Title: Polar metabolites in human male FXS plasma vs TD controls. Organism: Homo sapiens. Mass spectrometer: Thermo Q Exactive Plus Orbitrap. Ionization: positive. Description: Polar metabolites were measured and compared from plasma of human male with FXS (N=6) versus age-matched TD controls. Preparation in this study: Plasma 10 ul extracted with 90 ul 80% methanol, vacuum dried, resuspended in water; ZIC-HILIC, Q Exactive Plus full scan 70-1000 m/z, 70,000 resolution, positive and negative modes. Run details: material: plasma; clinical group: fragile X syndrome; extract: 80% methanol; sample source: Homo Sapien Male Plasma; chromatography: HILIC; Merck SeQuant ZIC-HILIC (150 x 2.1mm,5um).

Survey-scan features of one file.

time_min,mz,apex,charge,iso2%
14.54,250.176,4.1e4,-,-
14.57,124.041,1.4e5,-,-
14.57,222.112,5.3e4,-,-
14.57,161.165,5.1e4,-,-
14.59,119.085,8.8e4,-,-
14.59,274.994,5.9e4,-,-
14.59,199.108,5.5e4,-,-
14.59,107.061,5.4e4,-,-
14.59,203.006,5.0e4,-,-
14.62,225.144,4.4e4,-,-
14.64,257.967,6.0e4,-,-
14.64,140.070,5.4e4,-,-
14.64,487.890,4.7e4,-,-
14.67,94.065,5.8e4,-,-
14.69,131.081,4.6e4,-,-
14.71,156.138,5.3e4,-,-
14.74,126.103,2.7e5,-,-
14.74,96.958,6.8e4,-,-
14.74,802.022,6.1e4,-,-
14.79,915.731,5.5e4,-,-
14.81,114.078,6.8e4,-,-
14.81,195.113,4.5e4,-,-
14.83,863.495,8.2e4,-,-
14.83,118.091,6.7e4,-,-
14.83,183.113,4.7e4,-,-
14.83,129.139,4.3e4,-,-
14.86,105.106,7.0e4,-,-
14.86,144.102,4.7e4,-,-
14.86,72.045,4.6e4,-,-
14.86,136.076,4.5e4,-,-
14.88,199.108,5.5e4,-,-
14.88,138.066,4.9e4,-,-
14.91,218.984,5.3e4,-,-
14.91,89.060,4.6e4,-,-
14.95,239.106,4.9e4,-,-
14.98,140.107,6.0e4,-,-
15.00,250.051,6.9e4,-,-
15.00,118.090,5.7e4,-,-
15.00,74.099,5.5e4,-,-
15.00,118.083,4.6e4,-,-
